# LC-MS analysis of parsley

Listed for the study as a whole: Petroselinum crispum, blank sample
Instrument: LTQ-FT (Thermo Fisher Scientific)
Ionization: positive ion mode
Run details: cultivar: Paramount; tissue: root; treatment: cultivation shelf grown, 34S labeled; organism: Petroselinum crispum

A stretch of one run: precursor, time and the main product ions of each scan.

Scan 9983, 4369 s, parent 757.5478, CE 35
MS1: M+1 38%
493.287;477 497.338;999 527.553;606 535.112;519 595.043;613 598.129;507 608.293;938 655.259;477 675.926;863 694.473;507 725.156;868 728.490;671 738.591;447 740.365;574

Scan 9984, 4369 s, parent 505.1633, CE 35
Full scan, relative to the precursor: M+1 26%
302.133;420 347.414;158 359.761;321 369.369;120 385.438;139 403.444;120 410.165;213 441.811;145 461.201;175 475.348;175 478.401;354 487.462;112 488.345;999 497.093;115

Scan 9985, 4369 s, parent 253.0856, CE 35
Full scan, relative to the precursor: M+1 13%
128.980;82 129.977;117 150.997;795 151.970;999 152.993;416 168.003;45 180.102;65 186.127;55 198.187;77 199.200;42 226.190;119 227.161;84 239.143;240 240.152;143

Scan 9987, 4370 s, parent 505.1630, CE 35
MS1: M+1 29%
179.019;99 301.211;359 323.193;115 347.016;123 351.736;178 379.191;172 400.394;151 402.274;110 443.432;156 459.260;172 461.380;130 477.694;148 486.550;337 487.401;999

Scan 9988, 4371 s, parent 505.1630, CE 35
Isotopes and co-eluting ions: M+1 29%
344.392;299 358.236;350 405.038;567 410.433;338 432.052;493 432.856;666 444.060;301 459.093;332 461.348;800 462.455;636 470.472;381 474.302;898 487.668;999 488.516;709

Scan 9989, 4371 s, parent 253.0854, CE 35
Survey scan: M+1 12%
129.004;97 130.069;99 130.986;51 150.972;819 151.937;999 153.032;637 180.045;39 186.168;38 198.120;64 199.178;40 226.153;92 227.163;104 239.177;250 240.164;202

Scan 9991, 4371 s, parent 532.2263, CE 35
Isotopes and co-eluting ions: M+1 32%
199.110;98 292.215;32 326.214;30 352.281;61 401.304;53 406.071;999 406.769;65 413.185;35 457.256;311 475.252;39 486.273;339 504.365;377 513.375;41 514.403;105

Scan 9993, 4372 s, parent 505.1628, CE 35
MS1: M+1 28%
281.097;232 305.271;182 330.319;163 377.961;211 380.092;437 398.901;213 414.878;230 432.961;184 438.044;172 474.216;272 487.489;230 488.308;999 489.055;275 497.087;344

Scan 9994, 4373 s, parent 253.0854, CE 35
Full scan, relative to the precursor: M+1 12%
104.032;41 129.039;78 130.012;99 130.965;36 151.034;791 151.917;999 153.011;484 186.139;40 198.165;59 199.161;32 226.078;116 227.172;87 239.149;193 240.112;187

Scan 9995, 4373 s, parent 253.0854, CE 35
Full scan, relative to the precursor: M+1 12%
128.997;105 150.935;999 151.996;39 167.091;42 168.947;37 179.118;49 197.113;50 225.088;114 238.086;199 239.180;35

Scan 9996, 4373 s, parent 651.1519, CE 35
271.159;399 399.043;34 519.187;263 524.502;999 525.294;56 565.169;32

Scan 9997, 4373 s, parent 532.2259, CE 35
199.073;83 406.101;999 406.925;75 457.167;184 475.341;42 486.334;218 504.428;185 514.168;42

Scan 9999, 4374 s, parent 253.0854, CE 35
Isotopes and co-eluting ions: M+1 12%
128.968;115 151.000;999 167.088;34 197.070;69 225.079;77 238.055;170

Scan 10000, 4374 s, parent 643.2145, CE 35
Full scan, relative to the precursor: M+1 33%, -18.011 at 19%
241.218;101 349.230;114 367.294;107 391.216;150 441.338;43 487.189;999 495.216;44 504.977;345 512.977;48 532.874;44 539.532;53 561.252;39 607.362;210 625.145;730

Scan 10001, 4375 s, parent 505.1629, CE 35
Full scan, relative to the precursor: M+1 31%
172.061;175 246.994;999 362.269;200 378.271;283 398.819;176 404.329;120 406.281;110 424.157;97 432.327;257 433.338;161 449.366;120 450.156;132 489.352;338 498.417;295

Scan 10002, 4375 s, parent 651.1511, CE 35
271.098;259 398.056;42 399.156;39 519.190;150 524.438;999 525.164;59

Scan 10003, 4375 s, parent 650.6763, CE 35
271.099;55 398.056;131 519.258;38 524.179;999

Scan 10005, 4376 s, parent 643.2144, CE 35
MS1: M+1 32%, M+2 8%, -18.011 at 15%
348.877;34 367.212;226 469.284;52 487.305;999 505.247;196 571.479;32 580.787;54 583.538;33 589.235;46 600.440;33 606.766;75 607.374;233 611.857;31 625.211;611

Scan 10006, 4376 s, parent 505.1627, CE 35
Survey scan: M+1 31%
144.089;132 201.057;114 247.102;999 254.252;310 289.060;111 378.314;198 398.791;235 432.167;571 435.140;117 462.377;169 488.570;584 489.254;215 490.420;152 496.037;127

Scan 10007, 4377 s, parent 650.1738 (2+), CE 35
271.158;41 398.114;146 524.123;999 524.795;88

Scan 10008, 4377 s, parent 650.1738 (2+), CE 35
351.921;42 398.051;384 524.122;999 604.035;67

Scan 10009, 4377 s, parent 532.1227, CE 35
406.048;999 406.808;46 457.302;31 486.320;62 504.473;105

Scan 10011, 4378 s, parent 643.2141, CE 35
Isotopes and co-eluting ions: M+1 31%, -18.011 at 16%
241.171;63 323.227;33 349.224;93 367.278;111 391.406;30 487.286;999 504.921;287 517.167;49 563.295;30 589.437;61 607.321;222 625.178;715

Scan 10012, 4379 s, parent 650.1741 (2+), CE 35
352.042;32 398.057;319 524.106;999 603.955;43

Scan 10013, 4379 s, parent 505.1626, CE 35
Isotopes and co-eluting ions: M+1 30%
229.239;161 247.103;999 253.033;106 254.195;189 255.177;205 268.296;96 378.348;442 380.876;112 426.384;98 432.115;194 461.126;154 489.401;470 490.387;145 498.789;105

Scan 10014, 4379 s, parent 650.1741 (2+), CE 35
271.156;36 398.054;136 524.228;999

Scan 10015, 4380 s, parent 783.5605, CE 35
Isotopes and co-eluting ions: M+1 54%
489.149;239 503.376;301 521.416;616 565.286;238 591.492;363 600.025;331 619.286;257 644.869;717 656.328;333 707.965;256 714.083;257 737.284;257 739.349;743 765.520;999

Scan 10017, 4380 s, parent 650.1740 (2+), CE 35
352.129;33 398.064;338 524.125;999 604.040;53

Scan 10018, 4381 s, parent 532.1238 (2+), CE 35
406.026;999 406.659;76 486.345;48 504.400;44

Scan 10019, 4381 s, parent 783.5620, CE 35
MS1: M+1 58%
501.590;203 505.216;257 585.361;223 621.414;370 635.386;202 645.409;454 651.035;439 654.422;272 656.493;374 733.736;237 748.488;293 751.597;806 765.303;999 766.746;368

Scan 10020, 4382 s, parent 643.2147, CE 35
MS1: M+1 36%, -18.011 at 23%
487.144;309 488.337;999 505.041;167 506.164;215 515.290;71 517.760;172 528.437;75 570.422;76 608.406;245 612.674;71 625.689;326 626.419;865 627.340;78 632.561;104

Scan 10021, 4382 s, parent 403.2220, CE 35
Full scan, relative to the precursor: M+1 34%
165.057;42 191.103;39 211.028;400 234.259;110 274.245;313 340.308;53 342.319;61 357.314;116 358.315;74 367.313;44 368.350;207 375.296;261 385.244;185 386.258;999

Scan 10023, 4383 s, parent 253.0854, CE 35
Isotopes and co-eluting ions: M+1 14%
128.983;83 150.939;999 167.038;31 179.085;42 225.175;112 238.143;166

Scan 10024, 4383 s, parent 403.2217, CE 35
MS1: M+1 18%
130.006;43 165.080;43 211.024;429 234.152;127 274.292;303 340.298;58 342.271;66 357.267;109 358.291;86 367.455;56 368.383;236 375.283;281 385.204;239 386.278;999

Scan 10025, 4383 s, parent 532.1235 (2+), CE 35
405.964;999 406.782;107 486.319;31

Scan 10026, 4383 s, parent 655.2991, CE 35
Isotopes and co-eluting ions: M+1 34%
303.805;341 328.180;275 403.448;751 410.318;415 507.025;275 510.866;463 526.532;275 528.732;311 540.636;274 580.586;454 593.561;264 595.665;259 637.464;999 640.476;274

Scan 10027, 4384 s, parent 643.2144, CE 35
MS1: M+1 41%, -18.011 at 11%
350.015;135 367.269;117 368.237;180 469.322;89 487.122;614 488.203;910 504.949;165 506.110;233 568.355;124 598.346;111 608.108;492 625.302;621 626.223;999 635.236;81

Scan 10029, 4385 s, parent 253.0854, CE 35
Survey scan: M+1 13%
128.923;99 150.939;999 167.036;42 185.018;36 197.073;53 225.143;82 238.161;186

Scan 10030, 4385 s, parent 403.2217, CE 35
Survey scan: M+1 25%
130.021;42 164.985;55 211.042;417 234.058;120 274.289;282 340.304;56 342.394;62 357.251;111 358.235;95 367.263;57 368.268;251 375.305;273 385.272;223 386.333;999

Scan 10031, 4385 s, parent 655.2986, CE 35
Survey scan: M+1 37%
253.253;306 403.196;452 519.960;342 528.954;999 579.662;269 595.554;259 609.261;472 623.287;551 624.582;254 632.651;341 636.455;303 637.480;334 645.735;557 646.487;316

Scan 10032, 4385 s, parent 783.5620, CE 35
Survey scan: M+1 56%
475.378;352 489.172;696 503.541;690 521.350;422 531.213;563 638.805;521 654.456;773 657.157;353 690.175;915 715.539;319 737.182;814 738.535;319 751.703;999 765.617;694

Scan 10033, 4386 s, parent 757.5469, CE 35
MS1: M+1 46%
300.096;273 395.437;273 444.050;298 458.890;433 501.467;563 504.993;680 506.386;569 632.120;808 632.833;563 652.200;299 723.002;326 726.480;299 739.993;999 741.250;275

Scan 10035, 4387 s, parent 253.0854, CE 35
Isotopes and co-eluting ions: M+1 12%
128.959;64 150.956;999 151.974;32 167.069;53 185.008;31 197.181;47 225.239;82 238.079;151

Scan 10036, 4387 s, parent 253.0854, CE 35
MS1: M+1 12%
129.057;103 150.990;999 152.031;69 185.165;35 197.165;52 225.157;98 238.093;188

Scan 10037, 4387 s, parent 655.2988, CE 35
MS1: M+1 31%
253.118;388 337.282;353 403.075;891 489.249;282 522.469;404 529.257;599 530.086;454 532.422;340 552.414;310 560.998;300 580.318;404 636.527;999 637.291;341 646.087;447

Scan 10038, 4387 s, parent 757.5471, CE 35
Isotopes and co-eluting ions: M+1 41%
237.908;381 405.034;562 501.581;753 506.230;544 582.055;312 602.637;323 607.369;403 642.619;299 696.411;662 711.959;324 715.396;302 722.362;791 727.451;565 740.164;999

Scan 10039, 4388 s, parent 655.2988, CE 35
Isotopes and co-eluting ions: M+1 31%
353.367;174 403.344;208 455.954;159 479.551;149 509.523;225 510.181;167 521.251;142 527.222;150 529.318;306 530.339;235 537.257;149 569.687;284 580.357;169 637.943;999

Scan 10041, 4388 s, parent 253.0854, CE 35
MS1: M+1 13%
129.013;95 150.972;999 151.985;96 197.162;57 225.131;107 238.142;195

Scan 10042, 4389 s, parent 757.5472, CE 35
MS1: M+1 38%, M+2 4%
479.228;355 499.384;211 501.708;231 505.143;999 565.096;295 585.453;381 591.210;201 631.259;157 681.439;313 697.653;239 713.630;300 719.457;266 729.516;371 739.525;681

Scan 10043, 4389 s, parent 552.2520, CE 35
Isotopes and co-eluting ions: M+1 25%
405.243;999 423.153;94 477.399;90

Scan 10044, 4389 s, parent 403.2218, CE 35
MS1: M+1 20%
211.047;549 212.145;79 234.123;148 274.218;338 275.273;92 357.306;109 358.246;125 368.290;228 369.293;97 375.288;271 376.319;129 385.443;239 386.281;999 387.380;392

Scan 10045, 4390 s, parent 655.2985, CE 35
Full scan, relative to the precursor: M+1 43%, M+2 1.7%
290.244;264 403.456;478 480.971;315 509.275;999 544.437;336 589.725;298 593.182;335 602.157;264 618.404;298 624.858;273 637.598;615 638.473;633 640.388;386 647.525;349

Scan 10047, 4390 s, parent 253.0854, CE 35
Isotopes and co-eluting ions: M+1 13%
129.068;89 150.995;999 152.042;42 167.170;36 197.191;51 225.184;93 238.119;193

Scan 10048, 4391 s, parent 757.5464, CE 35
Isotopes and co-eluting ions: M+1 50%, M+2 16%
427.468;193 476.941;210 479.442;965 497.370;342 585.574;260 595.070;214 603.240;335 628.341;240 677.799;255 681.622;403 682.336;185 713.541;258 738.387;578 739.460;999

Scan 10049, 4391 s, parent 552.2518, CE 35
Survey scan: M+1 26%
405.207;999 423.108;103 477.322;93 534.399;34

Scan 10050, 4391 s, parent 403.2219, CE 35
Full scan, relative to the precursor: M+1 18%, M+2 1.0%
211.048;512 234.096;141 274.208;344 275.246;82 357.311;105 358.301;114 367.409;67 368.314;248 369.282;71 375.310;286 376.372;86 385.445;248 386.295;999 387.252;300

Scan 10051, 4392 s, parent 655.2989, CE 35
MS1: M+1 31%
310.185;175 326.252;290 404.316;266 434.067;192 435.443;189 437.404;279 463.184;206 494.027;192 509.479;419 558.495;331 580.426;217 638.321;999 639.181;230 648.442;381

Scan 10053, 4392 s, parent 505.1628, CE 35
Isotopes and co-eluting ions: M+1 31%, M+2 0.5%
245.183;229 253.276;999 259.298;239 279.300;120 299.175;131 301.345;590 349.247;183 376.120;131 445.267;388 447.273;220 473.196;217 477.414;152 486.096;152 487.229;789

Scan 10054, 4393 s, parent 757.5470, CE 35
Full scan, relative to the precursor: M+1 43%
404.095;623 473.006;286 479.306;884 501.439;256 504.481;340 505.158;456 507.256;237 519.568;359 528.316;261 532.643;440 642.356;350 682.363;220 702.085;221 739.354;999

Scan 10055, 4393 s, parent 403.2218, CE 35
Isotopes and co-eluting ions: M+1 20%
211.078;455 212.065;59 234.117;139 274.226;300 275.252;64 357.349;109 358.322;102 368.291;226 369.302;63 375.323;274 376.304;82 385.350;186 386.276;999 387.293;275

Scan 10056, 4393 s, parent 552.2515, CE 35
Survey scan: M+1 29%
329.354;36 405.252;999 423.237;111 477.410;92 534.436;31

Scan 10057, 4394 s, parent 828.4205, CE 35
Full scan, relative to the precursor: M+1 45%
483.428;141 499.374;122 500.491;245 501.410;472 568.511;221 612.456;690 630.487;156 648.459;283 717.470;152 748.620;273 774.544;154 792.566;999 809.665;135 810.494;848

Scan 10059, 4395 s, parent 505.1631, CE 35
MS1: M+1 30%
144.085;139 253.249;251 300.841;999 376.113;266 377.296;237 386.841;189 393.789;297 409.002;140 441.181;290 459.195;175 476.741;151 477.458;175 486.561;359 487.433;698

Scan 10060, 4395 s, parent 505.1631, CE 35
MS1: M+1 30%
253.130;410 254.089;744 301.068;447 302.118;324 310.177;463 335.211;263 376.187;400 424.191;252 430.056;274 469.034;410 476.235;269 487.515;999 488.225;260 499.322;410

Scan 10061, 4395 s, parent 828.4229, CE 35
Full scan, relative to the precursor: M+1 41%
500.487;237 501.405;443 568.517;202 612.476;658 630.419;218 648.553;254 689.515;147 717.403;184 748.489;303 774.416;150 791.840;146 792.503;980 809.854;341 810.591;999

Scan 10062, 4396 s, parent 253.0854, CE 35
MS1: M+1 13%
128.923;96 130.045;144 150.989;859 151.982;999 152.987;408 167.096;53 168.115;41 186.152;52 198.193;65 199.130;40 226.136;109 227.179;73 239.126;204 240.145;145

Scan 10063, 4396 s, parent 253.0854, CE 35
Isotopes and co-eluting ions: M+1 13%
128.979;101 151.015;999 179.139;43 197.063;48 225.116;86 238.131;173 239.131;35

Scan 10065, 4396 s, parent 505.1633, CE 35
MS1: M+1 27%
316.395;263 358.270;235 376.196;763 379.189;504 392.282;323 405.451;300 425.714;256 461.427;279 469.241;279 477.295;525 480.443;547 487.100;999 488.193;969 496.249;688

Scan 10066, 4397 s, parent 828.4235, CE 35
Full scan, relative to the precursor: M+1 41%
483.461;116 500.676;230 501.488;261 566.576;106 568.564;204 584.521;104 612.468;529 630.565;226 648.403;244 689.491;112 748.638;185 792.398;924 809.876;211 810.553;999

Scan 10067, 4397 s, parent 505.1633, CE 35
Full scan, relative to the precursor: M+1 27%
287.244;173 358.312;313 360.014;143 394.484;199 412.344;177 432.311;192 440.909;180 446.427;165 462.532;134 476.389;168 487.685;999 488.474;496 494.323;247 498.401;211

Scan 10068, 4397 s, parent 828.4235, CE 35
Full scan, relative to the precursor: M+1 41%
483.490;107 501.484;340 502.559;149 568.509;128 612.467;436 613.534;185 630.510;205 648.409;253 717.493;119 748.574;161 792.477;789 793.494;351 810.500;999 811.509;429

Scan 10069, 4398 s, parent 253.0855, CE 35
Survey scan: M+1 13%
128.992;96 130.000;87 130.972;44 150.945;777 151.948;999 153.014;588 167.049;33 180.108;34 198.156;46 199.184;44 226.144;178 227.190;90 239.027;206 240.151;196

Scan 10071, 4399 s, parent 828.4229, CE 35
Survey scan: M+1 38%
500.503;147 501.431;304 502.460;153 568.350;167 612.485;422 613.582;177 630.427;201 648.436;248 717.423;108 748.547;155 792.487;728 793.479;323 810.506;999 811.516;477

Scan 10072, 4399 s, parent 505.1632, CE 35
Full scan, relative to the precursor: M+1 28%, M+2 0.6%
253.262;253 267.307;131 277.017;320 280.151;209 359.383;253 364.398;227 377.115;302 380.172;526 382.228;326 430.106;172 432.942;266 442.083;137 461.349;145 487.394;999

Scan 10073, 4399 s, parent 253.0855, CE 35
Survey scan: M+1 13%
128.908;94 129.999;140 130.965;34 150.955;839 151.955;999 153.039;436 168.155;39 170.032;37 180.108;50 198.194;77 226.262;145 227.232;72 239.164;207 240.206;117

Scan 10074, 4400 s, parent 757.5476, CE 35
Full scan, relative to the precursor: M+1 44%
330.265;216 403.235;220 413.438;231 515.273;262 577.491;339 624.015;254 715.721;284 722.418;168 729.000;420 736.728;333 739.397;160 740.406;999 741.517;826 744.469;313

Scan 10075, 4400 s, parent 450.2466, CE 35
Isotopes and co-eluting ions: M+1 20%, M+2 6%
210.894;47 240.038;50 254.283;92 258.004;287 272.283;296 318.197;183 325.403;40 361.250;999 378.330;42 408.298;40 418.324;85 422.380;382 432.353;333 441.153;53

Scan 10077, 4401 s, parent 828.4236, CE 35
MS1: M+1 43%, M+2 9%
483.361;91 500.509;110 501.452;274 502.483;114 568.520;113 612.488;391 613.516;146 630.452;142 648.423;197 748.573;115 792.515;625 793.511;254 810.503;999 811.538;433

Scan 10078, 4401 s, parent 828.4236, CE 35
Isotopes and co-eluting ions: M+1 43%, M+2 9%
484.472;75 501.467;179 502.454;233 569.506;107 612.634;88 613.520;336 631.523;140 649.442;159 718.468;96 749.558;125 793.447;682 794.566;164 811.479;999 812.592;269

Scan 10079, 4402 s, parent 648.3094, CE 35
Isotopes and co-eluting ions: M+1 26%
212.022;111 311.077;585 315.145;375 327.105;89 339.263;57 372.252;188 373.222;207 398.423;226 400.323;65 416.407;267 501.294;999 519.274;969 573.378;160 630.441;164

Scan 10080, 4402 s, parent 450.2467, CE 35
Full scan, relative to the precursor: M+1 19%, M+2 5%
170.999;45 211.107;47 239.959;70 251.238;40 257.880;276 272.275;356 297.241;58 300.311;143 318.387;299 360.349;60 361.336;999 404.351;38 422.405;323 432.308;350

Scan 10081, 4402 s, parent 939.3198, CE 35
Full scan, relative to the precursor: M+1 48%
490.842;333 532.419;318 536.523;536 612.865;500 644.477;323 681.863;999 705.241;391 749.738;359 818.433;391 838.347;355 878.511;584 920.796;654 921.445;354 929.341;427

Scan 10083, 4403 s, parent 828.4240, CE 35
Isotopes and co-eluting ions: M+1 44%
501.503;129 502.478;188 569.548;109 613.510;320 631.471;110 649.458;142 690.465;75 718.340;87 749.559;117 775.493;70 793.487;623 794.598;151 811.492;999 812.528;250

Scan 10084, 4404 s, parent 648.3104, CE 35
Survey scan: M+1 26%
212.093;142 311.137;514 315.102;373 323.117;72 349.291;77 372.320;150 373.315;233 398.334;206 400.405;90 416.302;328 501.267;999 518.717;167 519.378;964 573.438;209

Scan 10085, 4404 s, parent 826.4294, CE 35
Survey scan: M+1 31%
483.389;65 500.581;78 501.544;238 568.643;95 584.516;67 612.479;286 630.492;104 648.517;169 715.573;52 733.427;64 746.377;110 772.703;49 790.512;495 808.526;999

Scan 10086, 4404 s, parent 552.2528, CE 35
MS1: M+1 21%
181.053;57 329.271;446 330.358;71 347.103;164 386.208;65 405.275;999 406.378;241 423.148;142 424.140;44 477.298;354 478.362;97 534.258;45

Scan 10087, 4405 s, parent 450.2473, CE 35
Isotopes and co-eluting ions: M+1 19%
170.926;83 239.921;115 244.081;77 255.123;83 258.118;166 272.206;999 290.119;103 318.282;539 361.274;941 387.265;105 408.275;101 422.373;631 432.276;525 433.437;97

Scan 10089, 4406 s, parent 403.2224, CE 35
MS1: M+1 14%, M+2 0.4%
129.987;41 193.151;38 211.104;421 234.100;110 274.204;276 340.327;57 342.287;64 357.305;126 358.260;68 367.315;58 368.341;221 375.351;323 385.415;287 386.278;999

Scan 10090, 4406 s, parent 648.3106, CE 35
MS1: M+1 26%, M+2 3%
209.961;58 212.085;151 311.237;525 315.152;356 323.093;57 372.237;158 373.235;149 398.267;215 400.383;76 416.386;278 501.237;710 519.301;999 573.417;112 630.644;70

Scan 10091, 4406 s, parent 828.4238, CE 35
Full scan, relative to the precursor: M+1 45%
501.494;134 502.452;201 567.528;63 569.532;71 613.516;299 631.469;99 649.472;164 718.348;90 749.561;113 775.446;71 793.482;603 794.558;158 811.491;999 812.530;258

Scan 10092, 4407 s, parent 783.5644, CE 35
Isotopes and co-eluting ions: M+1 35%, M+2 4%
425.177;244 462.869;424 489.327;290 503.408;360 521.443;256 604.729;275 673.404;262 704.583;337 708.512;256 728.888;238 748.586;424 751.172;363 764.965;999 766.233;722
